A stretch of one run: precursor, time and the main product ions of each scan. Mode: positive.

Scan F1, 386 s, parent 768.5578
M/Z|Abund
120.9397|2
124.9727|2
163.9861|5
184.0524|100
185.0550|7
207.9791|10
502.4097|3
631.5739|2
765.6429|4
766.6554|10
768.5552|12

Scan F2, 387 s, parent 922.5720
M/Z|Abund
146.9572|8
166.0257|5
167.0282|5
184.0521|20
214.0516|14
215.0559|5
264.0148|5
279.2571|5
326.0533|5
498.3713|10
575.5012|100
576.5054|48
577.5206|9
601.5199|7
603.5372|10
604.5483|7
615.5335|6
616.5364|9
625.5135|8
749.5123|13
750.5173|6
763.4275|5
808.5869|23
809.5769|5
810.5973|5
838.5256|6
864.6489|6
865.6515|5

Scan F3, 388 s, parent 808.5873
M/Z|Abund
86.0642|8
120.9386|6
123.0922|3
146.9576|100
164.9714|3
184.0527|42
206.0009|3
207.9794|48
265.2385|8
467.2519|6
526.3225|4
599.5015|8
603.5336|32
604.5358|16
605.5420|5
621.4823|3
622.4858|3
623.4928|4
625.5190|75
626.5204|26
627.5241|9
747.4971|3
749.5120|66
750.5135|29
751.5254|10
806.5021|4
806.5527|4
808.5867|88

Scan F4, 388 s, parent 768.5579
M/Z|Abund
120.9402|2
163.9852|6
184.0526|100
185.0553|4
207.9793|14
500.3892|2
502.4012|3
561.4876|3
631.5660|3
765.6398|3
766.6562|10
768.5588|8

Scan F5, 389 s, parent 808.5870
M/Z|Abund
86.0648|12
120.9379|4
146.9576|100
147.9599|4
164.9695|5
184.0526|45
207.9785|36
208.9828|3
265.2398|3
467.2494|7
468.2538|3
504.3459|3
599.5007|4
603.5333|26
604.5358|16
605.5419|4
621.4861|6
623.5082|3
625.5170|72
626.5203|28
627.5256|9
747.4941|3
749.5110|58
750.5157|23
751.5178|8
806.4997|5
806.5703|6
808.5867|96

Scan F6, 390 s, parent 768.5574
M/Z|Abund
86.0646|2
120.9393|5
163.9859|7
184.0527|100
185.0556|6
207.9795|20
236.1299|3
500.3883|2
502.4079|5
503.4107|2
561.4873|4
583.4689|3
627.5438|2
631.5726|3
765.6351|3
766.6578|15
768.5554|11

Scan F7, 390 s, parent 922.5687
M/Z|Abund
146.9577|7
166.0280|12
167.0330|4
184.0522|24
196.0413|7
214.0527|7
232.0658|10
263.2263|4
559.5145|3
575.5037|100
576.5046|48
577.5110|11
603.5400|7
604.5336|4
615.5433|8
616.5374|12
625.5162|7
741.4441|5
749.5164|9
763.4297|4
805.5651|4
808.5836|22
809.5984|7
838.5256|5
839.5266|4
864.6670|6
920.5579|3
920.6856|3

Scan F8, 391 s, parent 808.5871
M/Z|Abund
86.0646|6
120.9392|4
146.9577|100
147.9609|2
149.1080|2
164.9694|5
184.0528|59
207.9799|39
263.2240|3
265.2402|6
467.2480|6
599.5049|6
603.5334|40
604.5393|13
605.5486|3
621.4844|3
623.5009|4
625.5176|68
626.5212|31
627.5193|7
719.4672|3
747.5013|2
749.5113|54
750.5145|23
751.5226|7
806.5105|5
806.5640|4
808.5867|88

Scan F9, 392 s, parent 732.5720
M/Z|Abund
86.0635|2
95.0553|3
123.0134|3
123.0906|5
184.0523|100
185.0540|3
236.1324|19
263.2275|5
282.2669|3
456.3613|8
470.3437|23
471.3484|4
474.3741|42
475.3796|9
480.3640|8
481.3718|3
493.3841|2
498.3782|22
499.3778|2
531.3934|4
575.5037|7
588.5151|5
589.5159|5
591.5389|3
642.4716|3
643.4913|8
644.5023|4
732.5796|51

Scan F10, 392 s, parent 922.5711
M/Z|Abund
146.9565|7
152.0457|3
166.0251|9
184.0539|15
196.0395|7
209.0603|3
214.0557|12
232.0637|8
337.2661|4
498.3762|4
575.5052|100
576.5062|45
577.5134|7
599.5096|5
603.5338|9
604.5373|3
615.5372|7
616.5314|8
617.5585|3
625.5183|5
749.5032|6
750.5120|4
808.5891|20
809.5789|4
809.6120|4
838.5283|6
864.6356|5
920.7019|3

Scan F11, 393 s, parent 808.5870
M/Z|Abund
86.0651|15
146.9575|100
164.9715|5
184.0529|69
185.0560|3
207.9795|43
265.2399|5
467.2491|6
526.3260|3
599.5054|7
600.5069|3
603.5349|41
604.5375|18
605.5330|4
621.4839|5
622.4879|5
623.4976|6
625.5179|75
626.5179|32
627.5269|7
747.5098|3
749.5128|73
750.5141|30
751.5202|9
763.4219|3
806.5104|6
806.5783|5
808.5852|94

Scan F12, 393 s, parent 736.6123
M/Z|Abund
144.0764|4
162.0875|2
163.9871|3
184.0531|18
185.0576|3
236.1320|15
263.2221|2
306.2623|3
337.2623|2
456.3683|6
461.1934|10
470.3457|3
471.3481|5
472.3566|2
474.3744|40
475.3776|11
480.3739|3
481.3697|2
498.3763|17
499.3810|6
500.3907|2
575.5010|3
577.5129|2
599.5017|23
600.5033|5
733.5775|13
734.5909|9
736.6119|100

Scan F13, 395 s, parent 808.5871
M/Z|Abund
86.0654|10
120.9400|4
135.0935|3
146.9577|100
147.9609|3
164.9680|3
184.0527|71
207.9795|44
265.2397|5
467.2483|6
504.3387|3
599.5032|5
603.5366|32
604.5397|18
605.5444|3
621.4780|4
622.4886|4
623.5005|4
625.5167|78
626.5189|36
627.5231|8
749.5128|63
750.5182|29
751.5165|8
763.4287|3
806.4968|6
806.5651|4
808.5867|98

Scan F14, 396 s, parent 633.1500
M/Z|Abund
224.0465|6
266.9979|4
279.0990|4
286.9950|5
299.0496|4
308.2813|13
356.0653|6
357.0631|8
359.0185|5
467.2246|4
631.3560|4
631.4522|6
633.1499|100

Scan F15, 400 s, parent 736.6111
M/Z|Abund
120.9379|4
163.9860|6
184.0536|15
185.0586|3
236.1329|12
237.1407|3
456.3630|5
457.3653|4
461.1974|8
470.3426|4
471.3480|4
472.3553|4
474.3767|28
475.3770|9
480.3621|7
498.3769|17
499.3768|6
500.3825|3
575.5113|3
576.5006|3
577.5190|4
578.5219|5
599.5045|24
600.5042|8
697.4854|4
733.5807|28
734.5864|18
736.6130|100

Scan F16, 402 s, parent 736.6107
M/Z|Abund
120.9375|4
162.0902|3
163.9849|9
184.0529|19
185.0539|4
236.1327|12
456.3614|4
461.1989|8
470.3415|4
471.3437|3
472.3592|7
474.3747|48
475.3808|12
480.3651|7
481.3672|4
498.3742|18
499.3744|9
500.3823|3
575.5023|4
577.5157|6
578.5252|5
597.4817|5
599.5035|30
600.5068|8
697.4797|5
733.5803|24
734.5903|22
736.6118|100

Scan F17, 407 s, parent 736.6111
M/Z|Abund
120.9394|7
163.9856|21
184.0541|13
236.1339|13
454.3469|3
456.3649|6
457.3679|5
461.2036|8
471.3391|4
472.3580|7
474.3757|34
475.3757|9
480.3641|8
498.3783|11
499.3819|6
500.3918|4
575.4993|9
576.5045|4
577.5155|8
597.4814|12
598.4880|8
599.5026|32
600.5056|8
695.4630|3
697.4825|7
733.5809|14
734.5922|22
736.6115|100

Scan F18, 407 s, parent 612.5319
M/Z|Abund
123.0139|2
137.0715|3
139.0481|3
183.0466|3
184.0519|3
223.0419|4
279.1387|3
282.2660|4
309.3141|2
310.3023|4
311.1345|2
609.3448|4
612.5327|100

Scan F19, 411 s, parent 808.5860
M/Z|Abund
86.0649|11
97.0723|2
120.9384|3
146.9577|100
147.9606|3
164.9711|5
184.0523|58
185.0556|2
207.9798|18
265.2379|3
465.2310|4
467.2496|4
601.5178|19
602.5215|10
603.5361|19
604.5352|8
623.5019|47
624.5047|24
625.5150|40
626.5194|16
627.5281|2
747.4967|39
748.4994|16
749.5092|30
750.5161|15
751.5151|4
806.5727|52
808.5847|44

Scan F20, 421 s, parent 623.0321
M/Z|Abund
309.9420|4
311.9354|4
331.9444|14
351.9516|7
353.9449|5
373.9624|4
393.9642|17
413.9682|9
415.9675|15
455.9825|17
475.9884|19
477.9844|31
540.0038|83
541.0054|10
558.0125|21
623.0314|100

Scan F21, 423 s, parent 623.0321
M/Z|Abund
289.9294|5
329.9494|4
331.9440|10
351.9535|6
393.9647|15
413.9695|8
415.9667|12
455.9846|14
475.9896|15
477.9857|36
540.0036|88
541.0120|10
558.0164|23
623.0314|100

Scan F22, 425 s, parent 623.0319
M/Z|Abund
248.9640|4
331.9409|9
351.9528|8
393.9608|19
413.9723|9
415.9663|13
455.9818|10
457.9842|6
475.9890|17
477.9850|28
478.9832|4
540.0041|89
541.0066|9
558.0149|27
623.0311|100

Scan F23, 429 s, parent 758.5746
M/Z|Abund
184.0529|100
185.0557|6
236.1337|3
480.3676|2
498.3763|11
499.3774|3
575.5024|3
599.5039|4
758.5764|6

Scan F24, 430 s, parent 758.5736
M/Z|Abund
184.0529|100
185.0559|6
480.3659|2
498.3753|12
499.3801|4
575.5060|2
599.5048|4
758.5746|7

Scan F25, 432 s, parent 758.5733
M/Z|Abund
184.0526|100
185.0554|5
236.1320|4
480.3631|3
498.3743|14
499.3802|5
575.4987|2
599.5040|4
603.5334|3
617.5133|2
758.5737|7

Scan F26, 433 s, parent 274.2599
M/Z|Abund
70.0304|7
88.0445|12
106.0569|10
178.0554|6
230.1246|9
231.2320|5
254.2289|8
256.2488|22
274.2607|100

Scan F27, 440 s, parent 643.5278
M/Z|Abund
193.0610|2
255.1050|2
282.2827|2
299.2909|2
310.3018|3
327.3222|2
329.1463|2
337.2221|2
565.5582|2
583.5094|2
587.5595|4
605.5405|2
641.2912|3
643.5297|100

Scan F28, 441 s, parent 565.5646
M/Z|Abund
123.0153|2
123.0901|3
211.0736|2
281.2806|15
282.2649|75
283.2699|18
299.2928|19
300.3000|7
309.3150|23
310.2990|100
311.2992|18
312.3038|4
327.3268|21
328.3280|6
563.3679|4
565.5617|8

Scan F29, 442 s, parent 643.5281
M/Z|Abund
181.0583|3
199.0370|2
240.0810|2
267.1006|2
281.2832|2
282.2664|5
283.2699|2
310.2982|4
327.3222|3
428.2606|2
565.5618|3
587.5433|3
641.3578|2
643.5287|100

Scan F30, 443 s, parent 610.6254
M/Z|Abund
122.0689|3
123.0937|2
223.0767|3
235.1220|2
281.2818|28
282.2660|91
283.2698|17
299.2935|56
300.2975|13
301.3031|2
309.3136|29
310.1591|2
310.2998|100
311.3011|31
312.3082|4
321.1159|2
327.3261|53
328.3309|13
547.5482|3
565.5663|51
566.5703|14
567.5640|6
607.4090|3
608.3848|3

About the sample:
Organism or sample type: Amanita smithiana
MS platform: impact HD
Material: mushroom fruiting body tissue
Setting: wild collected, mushroom festival, rural
Extract: methanol
Dataset: Mount Pisgah Mushrooms 2019 Samples
